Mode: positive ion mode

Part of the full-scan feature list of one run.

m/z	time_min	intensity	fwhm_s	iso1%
141.985	13.62	3.9e1	12	-
511.725	13.62	1.3e1	5	-
144.987	13.62	1.0e1	4	-
182.967	13.63	3.2e1	6	-
290.610	13.64	4.9e1	10	-
511.233	13.64	2.9e1	6	-
1021.459	13.64	2.5e1	3	-
686.135	13.64	1.0e1	5	-
1022.439	13.64	1.0e1	4	-
639.118	13.65	3.0e1	6	-
711.197	13.65	1.8e1	3	-
540.198	13.66	4.4e1	11	-
537.191	13.66	4.2e1	12	-
340.355	13.66	2.0e1	5	-
141.961	13.67	3.6e1	10	-
140.959	13.67	9.7e0	5	-
521.231	13.67	1.0e1	6	-
269.099	13.67	1.0e1	4	-
186.977	13.68	3.0e1	6	-
142.988	13.68	2.0e1	3	-
641.105	13.68	1.4e1	7	-
607.190	13.68	1.3e1	6	-
578.200	13.70	2.6e1	5	46
270.598	13.70	1.6e1	4	-
300.981	13.70	1.3e1	3	-
149.026	13.70	1.1e1	3	-
541.183	13.71	4.8e1	4	-
113.964	13.71	2.1e1	13	-
417.241	13.71	1.6e1	3	-
927.254	13.71	1.1e1	6	-
223.989	13.72	2.2e1	7	-
291.607	13.72	1.3e1	3	-
641.114	13.72	9.9e0	4	-
540.187	13.73	2.3e1	2	-
110.020	13.73	2.2e1	6	-
158.963	13.74	2.8e1	10	-
142.990	13.74	1.4e1	5	-
101.007	13.76	1.1e1	5	-
186.983	13.77	3.4e1	10	-
313.911	13.78	1.3e1	4	-
141.959	13.78	2.8e1	6	-
115.968	13.78	2.5e1	5	-
340.357	13.78	2.5e1	7	-
101.507	13.78	1.0e1	13	-
114.015	13.79	1.3e1	13	-
137.965	13.80	1.6e1	5	-
142.993	13.81	2.6e1	12	-
223.993	13.81	2.6e1	4	-
145.955	13.81	2.5e1	5	-
284.914	13.81	1.6e1	5	-
243.886	13.82	4.1e1	13	-
140.997	13.86	4.6e1	37	-
241.889	13.86	2.9e1	8	-
158.963	13.86	2.6e1	5	-
110.020	13.86	2.3e1	8	-
138.979	13.86	1.7e1	5	-
182.969	13.89	3.5e1	6	-
113.013	13.89	2.9e1	7	-
165.989	13.89	2.5e1	17	-
241.885	13.89	2.9e1	8	-
145.958	13.91	2.3e1	3	-
101.074	13.92	1.4e1	4	-
399.302	13.92	1.0e1	5	-
158.968	13.93	1.9e1	3	-
457.231	13.93	1.2e1	5	-
340.358	13.94	1.1e1	4	-
377.323	13.94	1.0e1	5	-
182.966	13.94	3.4e1	9	-
223.989	13.94	2.4e1	10	-
113.965	13.95	2.3e1	34	-
100.012	13.95	1.9e1	17	-
186.977	13.97	4.1e1	5	-
313.910	13.98	1.4e1	7	-
110.018	14.00	2.6e1	25	-
137.966	14.03	1.5e1	11	-
457.242	14.03	1.0e1	3	-
142.995	14.05	2.2e1	8	-
243.888	14.07	5.0e1	18	-
417.243	14.08	1.4e1	3	-
486.120	14.08	1.4e1	2	-
578.560	14.08	1.0e1	3	-
186.984	14.09	3.6e1	7	-
245.884	14.09	2.4e1	5	-
244.884	14.09	1.2e1	5	-
141.959	14.11	2.5e1	4	-
241.884	14.11	2.7e1	9	-
927.241	14.11	1.1e1	6	-
100.012	14.12	1.9e1	14	-
117.961	14.14	1.2e1	11	-
286.900	14.14	1.2e1	3	-
182.969	14.15	3.2e1	4	-
355.282	14.15	2.3e1	4	-
256.921	14.15	1.4e1	5	-
113.014	14.16	3.2e1	8	-
140.959	14.16	1.2e1	3	-
141.983	14.16	4.2e1	6	-
165.994	14.17	1.7e1	4	-
114.016	14.18	1.0e1	6	-
422.377	14.18	1.0e1	4	-
102.125	14.19	9.5e0	7	-
165.989	14.21	2.9e1	5	-
186.984	14.21	3.4e1	4	-
399.310	14.21	1.4e1	4	-
142.990	14.23	2.5e1	7	-
355.276	14.25	1.4e1	2	-
291.896	14.25	1.2e1	5	-
619.427	14.25	1.1e1	4	-
140.997	14.26	4.7e1	21	-
156.991	14.26	1.2e1	5	-
101.011	14.27	1.2e1	10	-
167.990	14.29	1.1e1	10	-
244.889	14.29	1.0e1	7	-
158.966	14.30	1.9e1	9	-
337.280	14.31	1.1e1	4	-
633.417	14.32	4.3e1	6	-
617.421	14.32	3.1e1	5	-
615.407	14.32	2.7e1	3	-
508.489	14.32	1.2e1	3	-
599.405	14.33	3.5e1	3	-
313.904	14.33	1.3e1	4	-
564.556	14.33	1.1e1	5	-
263.240	14.33	1.1e1	6	-
165.991	14.34	2.8e1	5	-
355.284	14.34	2.2e1	7	-
443.339	14.34	1.5e1	9	-
114.014	14.34	1.1e1	12	-
241.888	14.35	2.7e1	11	-
245.885	14.35	2.4e1	3	-
592.585	14.35	1.1e1	4	-
145.957	14.36	2.8e1	31	-
284.917	14.37	2.9e1	7	-
480.452	14.37	1.3e1	4	-
632.609	14.37	1.2e1	7	-
536.523	14.37	1.1e1	5	-
100.012	14.38	2.2e1	12	-
138.980	14.38	1.3e1	7	-
142.994	14.39	2.7e1	12	-
545.369	14.40	1.0e1	5	-
115.965	14.41	3.2e1	15	-
284.911	14.41	2.5e1	7	-
494.459	14.41	1.2e1	4	-
580.587	14.42	1.3e1	4	-
552.547	14.42	1.2e1	4	-
313.902	14.42	1.1e1	4	-
244.886	14.42	1.0e1	8	-
443.333	14.43	2.7e1	7	-
634.632	14.43	1.5e1	5	-
422.382	14.43	1.2e1	8	-
149.024	14.43	1.2e1	6	-
578.566	14.43	1.1e1	5	-
506.265	14.43	2.0e1	3	-
273.171	14.43	1.2e1	9	-
508.499	14.43	1.2e1	4	-
243.890	14.44	4.5e1	3	-
478.440	14.44	1.2e1	5	-
468.467	14.45	1.1e1	6	-
113.965	14.46	1.9e1	17	-
639.131	14.46	1.6e1	7	-
156.992	14.46	1.2e1	6	-
622.630	14.46	1.0e1	3	-
537.182	14.47	1.4e1	5	-
644.601	14.47	1.0e1	5	-
186.981	14.49	4.4e1	21	-
271.093	14.49	2.4e1	6	46
467.267	14.49	2.2e1	4	-
117.961	14.49	1.4e1	4	-
541.193	14.49	3.8e1	6	-
245.882	14.49	2.8e1	6	-
537.190	14.49	2.8e1	4	-
284.916	14.49	2.7e1	7	-
578.202	14.49	1.6e1	3	-
482.461	14.50	1.6e1	4	-
613.217	14.50	1.3e1	5	-
508.484	14.50	1.2e1	5	-
591.569	14.50	1.1e1	5	-
520.484	14.50	9.2e0	4	-
256.917	14.51	1.4e1	4	-
965.528	14.51	9.1e0	2	-
564.547	14.52	1.1e1	3	-
452.407	14.52	1.1e1	3	-
538.187	14.52	1.0e1	6	-
117.965	14.53	1.2e1	3	-
101.508	14.53	1.0e1	3	-
552.559	14.54	1.3e1	8	-
466.449	14.54	1.3e1	12	-
185.989	14.54	1.1e1	5	-
532.477	14.54	1.0e1	4	-
271.096	14.55	3.5e1	5	-
142.990	14.56	2.3e1	9	-
482.475	14.56	1.2e1	4	-
286.905	14.56	1.2e1	4	-
594.598	14.56	1.2e1	4	-
290.613	14.57	2.5e1	10	-
468.461	14.57	1.7e1	4	-
640.148	14.57	1.5e1	6	-
592.578	14.57	1.4e1	4	-
646.634	14.57	1.2e1	4	-
501.338	14.57	1.2e1	4	-
552.543	14.57	1.2e1	6	-
538.532	14.58	1.7e1	5	-
140.964	14.59	1.6e1	7	-
642.114	14.59	1.0e1	4	-
312.264	14.60	2.6e1	7	-
566.565	14.60	1.6e1	5	-
483.277	14.60	3.4e1	5	-
449.259	14.60	2.5e1	3	-
154.975	14.61	1.3e1	3	-
540.199	14.62	4.3e1	8	-
241.890	14.62	2.4e1	9	-
540.192	14.63	4.2e1	5	-
270.598	14.63	2.5e1	18	-
648.652	14.63	1.3e1	5	-
623.632	14.63	1.2e1	5	-
594.606	14.63	1.1e1	3	-
540.547	14.64	2.2e1	4	-
607.179	14.64	1.7e1	4	-
496.483	14.64	1.4e1	8	-
492.452	14.64	1.3e1	4	-
650.652	14.64	1.3e1	3	-
622.647	14.64	1.3e1	3	-
457.304	14.64	1.2e1	5	-
542.189	14.65	2.5e1	6	-
284.910	14.65	2.5e1	6	-
538.185	14.65	2.0e1	4	-
468.458	14.65	1.2e1	3	-
965.543	14.65	3.3e1	11	-
524.517	14.65	1.7e1	6	-
413.274	14.65	1.7e1	4	-
620.601	14.65	1.2e1	4	-
608.621	14.66	1.6e1	4	-
484.277	14.66	1.2e1	4	-
512.242	14.66	1.1e1	5	-
536.190	14.67	2.1e1	14	-
1021.487	14.67	1.7e1	4	-
532.497	14.67	1.4e1	5	-
101.508	14.67	1.2e1	8	-
137.967	14.67	1.0e1	4	-
637.307	14.68	4.9e1	4	44
291.116	14.68	1.0e1	3	-
302.978	14.69	2.5e1	4	-
590.564	14.69	1.4e1	4	-
508.284	14.69	1.1e1	5	-
507.269	14.70	3.5e1	5	-
537.188	14.70	3.2e1	9	-
987.522	14.70	1.9e1	6	-
630.603	14.70	1.2e1	9	-
149.025	14.70	1.1e1	7	-
186.978	14.71	3.3e1	6	-
639.135	14.71	2.9e1	12	-
552.547	14.71	2.0e1	9	-
580.585	14.71	2.0e1	5	-
562.531	14.71	1.8e1	7	-
245.885	14.71	2.3e1	5	-
536.516	14.71	1.8e1	6	-
271.594	14.71	1.6e1	7	-
641.111	14.71	1.5e1	5	-
101.964	14.71	1.1e1	4	-
483.275	14.72	4.1e1	10	-
467.274	14.72	3.4e1	21	-
244.887	14.72	1.2e1	2	-
578.207	14.73	2.3e1	6	-
535.501	14.73	1.1e1	5	-
165.992	14.74	2.7e1	11	-
594.591	14.74	1.7e1	5	-
140.964	14.74	1.1e1	5	-
548.524	14.75	2.0e1	10	-
520.487	14.75	1.7e1	7	-
540.195	14.76	4.2e1	14	-
1023.467	14.76	1.1e1	12	-
496.481	14.76	2.0e1	9	-
138.985	14.76	1.2e1	3	-
591.574	14.76	1.0e1	6	-
312.267	14.77	2.8e1	7	-
245.881	14.77	2.4e1	6	-
580.570	14.77	1.3e1	4	-
579.576	14.77	1.2e1	7	-
497.498	14.77	1.0e1	4	-
537.198	14.78	3.4e1	12	-
290.606	14.78	3.2e1	7	-
594.601	14.78	2.2e1	8	-
640.139	14.78	1.7e1	4	-
618.590	14.78	1.3e1	6	-
687.123	14.79	1.9e1	6	-
685.120	14.80	2.2e1	9	-
662.680	14.80	1.5e1	5	-
141.988	14.81	4.8e1	6	-
634.646	14.81	2.0e1	8	-
600.563	14.81	1.0e1	4	-
607.606	14.81	9.2e0	5	-
542.201	14.82	2.7e1	6	-
470.477	14.82	1.2e1	5	-
304.982	14.82	1.2e1	4	-
623.617	14.82	1.1e1	9	-
578.573	14.82	2.5e1	3	-
518.478	14.82	1.8e1	6	-
433.234	14.82	1.4e1	6	-
269.100	14.82	1.3e1	5	-
646.632	14.82	1.2e1	5	-
767.439	14.82	1.0e1	4	-
449.261	14.83	2.4e1	11	-
484.479	14.83	1.3e1	4	-
624.634	14.83	1.3e1	4	-
639.132	14.84	3.0e1	11	-
141.958	14.84	2.8e1	10	-
144.988	14.84	2.3e1	4	-
290.613	14.84	1.9e1	7	53
534.503	14.84	1.7e1	7	-
618.617	14.84	1.5e1	4	-
630.583	14.85	1.5e1	4	-
989.514	14.85	1.1e1	6	-
525.511	14.85	1.1e1	3	-
495.472	14.85	1.0e1	5	-
641.122	14.86	1.9e1	5	-
504.455	14.86	1.8e1	8	-
638.663	14.87	1.5e1	3	-
511.509	14.87	1.0e1	4	-
543.200	14.87	2.5e1	11	-
622.622	14.87	1.8e1	4	-
581.582	14.87	1.3e1	5	-
453.788	14.88	2.9e1	8	-
526.530	14.88	1.9e1	5	-
101.009	14.88	1.9e1	7	-
492.447	14.88	1.4e1	3	-
521.493	14.88	1.2e1	7	-
566.564	14.89	3.1e1	3	-
241.891	14.89	3.0e1	3	-
314.276	14.89	2.8e1	9	-
496.484	14.89	2.4e1	8	-
532.486	14.89	2.1e1	11	-
606.599	14.89	1.8e1	10	-
284.914	14.90	4.5e1	12	-
542.191	14.90	1.9e1	7	-
636.646	14.90	1.8e1	6	-
674.642	14.90	1.4e1	4	-
156.994	14.90	1.3e1	6	-
520.486	14.91	2.3e1	8	-
273.170	14.91	1.8e1	6	-
927.245	14.91	1.3e1	12	-
301.137	14.91	1.2e1	4	-
185.993	14.91	1.2e1	9	-
715.195	14.91	1.2e1	4	-
533.491	14.92	1.0e1	7	-
590.571	14.93	2.1e1	4	-
286.909	14.93	2.0e1	8	-
102.129	14.93	1.5e1	4	-
526.545	14.93	1.2e1	5	-
117.966	14.93	1.9e1	6	-
588.532	14.93	1.7e1	6	-
577.539	14.93	1.1e1	6	-
552.555	14.94	3.0e1	5	-
142.993	14.94	3.0e1	9	-
245.885	14.94	3.0e1	4	-
632.615	14.94	1.7e1	12	-
767.457	14.94	1.3e1	7	-
183.967	14.94	1.3e1	5	-
125.972	14.94	1.1e1	3	-
686.504	14.94	9.4e0	4	-
546.504	14.95	2.3e1	10	-
494.470	14.95	2.2e1	4	-
158.960	14.95	2.1e1	6	-
566.573	14.96	2.4e1	5	-
494.817	14.96	1.9e1	3	-
554.570	14.96	1.9e1	8	-
609.611	14.96	1.7e1	4	-
112.966	14.96	1.1e1	3	-
500.530	14.96	1.0e1	4	-
506.477	14.97	2.5e1	11	-
496.493	14.97	2.4e1	5	-
618.598	14.97	2.2e1	7	39
574.531	14.97	2.0e1	3	-
480.456	14.97	1.6e1	5	-
518.472	14.97	1.6e1	5	-
638.662	14.97	1.6e1	5	-
167.986	14.97	1.6e1	4	-
641.122	14.97	1.4e1	7	-
823.573	14.97	1.1e1	2	-
597.617	14.97	1.1e1	5	-
304.973	14.97	1.1e1	4	-
553.548	14.97	1.1e1	4	-
522.510	14.98	2.9e1	5	-
586.545	14.98	2.0e1	4	-
485.291	14.98	1.6e1	4	-
137.966	14.98	1.6e1	5	-
229.147	14.98	9.4e0	5	-
144.983	14.98	3.5e1	4	-
662.659	14.98	2.0e1	7	-
630.598	14.98	1.5e1	6	-
523.500	14.98	1.0e1	5	-
525.524	14.98	1.0e1	4	-
568.578	14.99	2.2e1	6	-
256.921	14.99	2.2e1	3	-
582.593	14.99	2.2e1	5	-
650.668	14.99	1.5e1	2	-
183.961	14.99	1.2e1	4	-
144.986	15.00	3.4e1	4	-
552.544	15.00	2.8e1	7	-
467.268	15.00	2.5e1	5	-
314.280	15.00	2.3e1	9	-
138.984	15.01	3.0e1	6	-
608.615	15.01	2.9e1	9	-
